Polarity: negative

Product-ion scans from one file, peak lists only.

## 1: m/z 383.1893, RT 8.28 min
Main peaks [10-100%]: m/z 116.9287; 383.1898
Other peaks [0-10%]: m/z 99.9259; 115.9208; 202.0788

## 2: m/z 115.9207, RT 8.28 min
Main peaks [10-100%]: m/z 115.9207
Other peaks [0-10%]: m/z 99.9257

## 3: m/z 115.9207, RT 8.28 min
Main peaks [10-100%]: m/z 115.9208
Other peaks [0-10%]: m/z 99.9257

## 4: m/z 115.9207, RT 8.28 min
Main peaks [10-100%]: m/z 115.9208
Other peaks [0-10%]: m/z 99.9258

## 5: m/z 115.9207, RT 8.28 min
Main peaks [10-100%]: m/z 115.9208
Other peaks [0-10%]: m/z 99.9259

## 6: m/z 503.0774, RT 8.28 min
Main peaks [10-100%]: m/z 502.0688; 503.0769

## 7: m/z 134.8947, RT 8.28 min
Main peaks [10-100%]: m/z 134.8949
Other peaks [0-10%]: m/z 134.8659; 134.9159; 134.9220

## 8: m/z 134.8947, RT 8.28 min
Main peaks [10-100%]: m/z 134.8949
Other peaks [0-10%]: m/z 134.8681; 134.9159; 134.9220; 134.9393

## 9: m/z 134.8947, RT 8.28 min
Main peaks [10-100%]: m/z 134.8949
Other peaks [0-10%]: m/z 134.8666; 134.9223

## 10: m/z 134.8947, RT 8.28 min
Main peaks [10-100%]: m/z 134.8660; 134.8948
Other peaks [0-10%]: m/z 135.0422

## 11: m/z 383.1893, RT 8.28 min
Main peaks [10-100%]: m/z 99.9258; 116.9285; 383.1894
Other peaks [0-10%]: m/z 100.9336; 115.9207; 202.0788

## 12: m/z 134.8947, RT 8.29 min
Main peaks [10-100%]: m/z 134.8949
Other peaks [0-10%]: m/z 134.8679; 134.9159; 134.9220; 134.9392

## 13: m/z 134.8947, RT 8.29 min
Main peaks [10-100%]: m/z 134.8949
Other peaks [0-10%]: m/z 134.8658; 134.9221; 135.0432

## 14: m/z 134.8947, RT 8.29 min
Main peaks [10-100%]: m/z 134.8949
Other peaks [0-10%]: m/z 99.9257

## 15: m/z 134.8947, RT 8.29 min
Main peaks [10-100%]: m/z 134.8949
Other peaks [0-10%]: m/z 99.9255

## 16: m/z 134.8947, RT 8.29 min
Main peaks [10-100%]: m/z 134.8660; 134.8948
Other peaks [0-10%]: m/z 135.0424

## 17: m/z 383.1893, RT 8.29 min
Main peaks [10-100%]: m/z 383.1893
Other peaks [0-10%]: m/z 381.1949

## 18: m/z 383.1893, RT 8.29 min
Main peaks [10-100%]: m/z 116.9286; 383.1898
Other peaks [0-10%]: m/z 99.9259; 115.9208; 202.0788; 371.1901

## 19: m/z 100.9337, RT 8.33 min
Main peaks [10-100%]: m/z 100.9336
Other peaks [0-10%]: m/z 57.9935; 73.0294

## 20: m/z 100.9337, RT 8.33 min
Main peaks [10-100%]: m/z 73.0295; 100.9336
Other peaks [0-10%]: m/z 55.0189; 57.9935; 59.0138

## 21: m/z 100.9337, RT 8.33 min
Main peaks [10-100%]: m/z 100.9337
Other peaks [0-10%]: m/z 98.9392

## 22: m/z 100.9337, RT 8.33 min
Main peaks [10-100%]: m/z 100.9338
Other peaks [0-10%]: m/z 57.9935; 73.0296

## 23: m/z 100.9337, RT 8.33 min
Main peaks [10-100%]: m/z 100.9336
Other peaks [0-10%]: m/z 57.9935; 73.0296

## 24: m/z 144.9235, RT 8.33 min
Main peaks [10-100%]: m/z 115.9207
Other peaks [0-10%]: m/z 100.9335; 116.9295; 126.9645; 144.9233

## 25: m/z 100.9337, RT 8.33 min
Main peaks [10-100%]: m/z 100.9337
Other peaks [0-10%]: m/z 73.0294

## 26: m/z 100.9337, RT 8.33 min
Main peaks [10-100%]: m/z 100.9336
Other peaks [0-10%]: m/z 57.9935; 73.0295

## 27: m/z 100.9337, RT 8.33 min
Main peaks [10-100%]: m/z 100.9335
Other peaks [0-10%]: m/z 73.0295

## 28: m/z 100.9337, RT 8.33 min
Main peaks [10-100%]: m/z 100.9336
Other peaks [0-10%]: m/z 57.9934; 73.0295

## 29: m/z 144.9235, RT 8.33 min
Main peaks [10-100%]: m/z 115.9208
Other peaks [0-10%]: m/z 100.9336; 116.9296; 126.9647; 144.9234

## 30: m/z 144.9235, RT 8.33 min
Main peaks [10-100%]: m/z 115.9209
Other peaks [0-10%]: m/z 100.9337; 116.9299; 126.9648; 144.9235
